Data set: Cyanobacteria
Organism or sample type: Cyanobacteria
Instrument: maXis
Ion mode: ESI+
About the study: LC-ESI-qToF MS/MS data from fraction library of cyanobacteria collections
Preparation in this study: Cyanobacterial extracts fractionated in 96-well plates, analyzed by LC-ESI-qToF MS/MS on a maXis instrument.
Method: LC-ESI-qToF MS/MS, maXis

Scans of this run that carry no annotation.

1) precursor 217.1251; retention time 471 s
mzs <- c(95.016, 109.063, 109.104, 112.122, 116.104, 133.928, 164.086, 188.130, 214.922, 215.122)
intensities <- c(54, 74, 70, 54, 57, 73, 51, 100, 70, 71)

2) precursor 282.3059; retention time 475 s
mzs <- c(109.100, 114.089, 123.111, 135.118, 149.134, 170.154, 207.109, 212.197, 247.243, 265.252)
intensities <- c(36, 31, 25, 36, 30, 31, 24, 31, 37, 100)

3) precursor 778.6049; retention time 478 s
mzs <- c(212.129, 228.156, 238.218, 266.208, 297.214, 325.212, 379.297, 438.288, 513.328, 750.547)
intensities <- c(64, 64, 88, 58, 71, 100, 64, 54, 65, 59)

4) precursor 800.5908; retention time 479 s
mzs <- c(226.951, 306.207, 404.213, 535.311, 617.359, 674.373, 675.380, 697.483, 725.479, 743.500)
intensities <- c(49, 63, 83, 36, 40, 97, 54, 100, 40, 74)

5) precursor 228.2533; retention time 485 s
mzs <- c(95.089, 139.153, 145.929, 163.941, 186.955, 186.986, 188.070, 193.134, 196.143, 208.945)
intensities <- c(38, 39, 100, 40, 73, 49, 40, 39, 38, 40)

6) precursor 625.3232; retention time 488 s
mzs <- c(418.890, 452.217, 465.207, 493.250, 521.268, 523.230, 538.266, 565.236, 566.241, 623.369)
intensities <- c(81, 74, 74, 81, 76, 73, 96, 100, 74, 73)

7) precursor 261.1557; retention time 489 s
mzs <- c(117.069, 219.816, 222.931, 238.163, 240.142, 258.169, 258.272, 259.109, 259.158, 259.281)
intensities <- c(76, 71, 82, 82, 94, 100, 73, 78, 55, 80)

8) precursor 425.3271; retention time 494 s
mzs <- c(135.011, 175.147, 183.118, 281.237, 288.929, 358.879, 396.350, 416.260, 422.316, 423.228)
intensities <- c(68, 62, 64, 58, 54, 59, 64, 80, 100, 74)

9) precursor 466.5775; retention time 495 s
mzs <- c(184.899, 226.954, 282.831, 306.868, 310.203, 316.158, 348.144, 419.233, 449.826, 463.783)
intensities <- c(50, 52, 51, 49, 50, 45, 47, 55, 56, 100)

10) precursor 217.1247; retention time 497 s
mzs <- c(105.933, 126.981, 147.090, 172.897, 177.790, 215.096)
intensities <- c(74, 100, 80, 88, 74, 90)

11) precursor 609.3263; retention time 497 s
mzs <- c(202.994, 274.246, 476.222, 504.206, 531.238, 533.246, 541.216, 550.258, 560.242, 592.269)
intensities <- c(57, 54, 61, 63, 57, 58, 63, 100, 72, 67)

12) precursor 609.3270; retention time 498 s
mzs <- c(238.151, 413.273, 445.296, 450.244, 515.237, 531.235, 532.240, 550.260, 559.229, 591.278)
intensities <- c(41, 41, 53, 41, 55, 100, 65, 54, 55, 79)
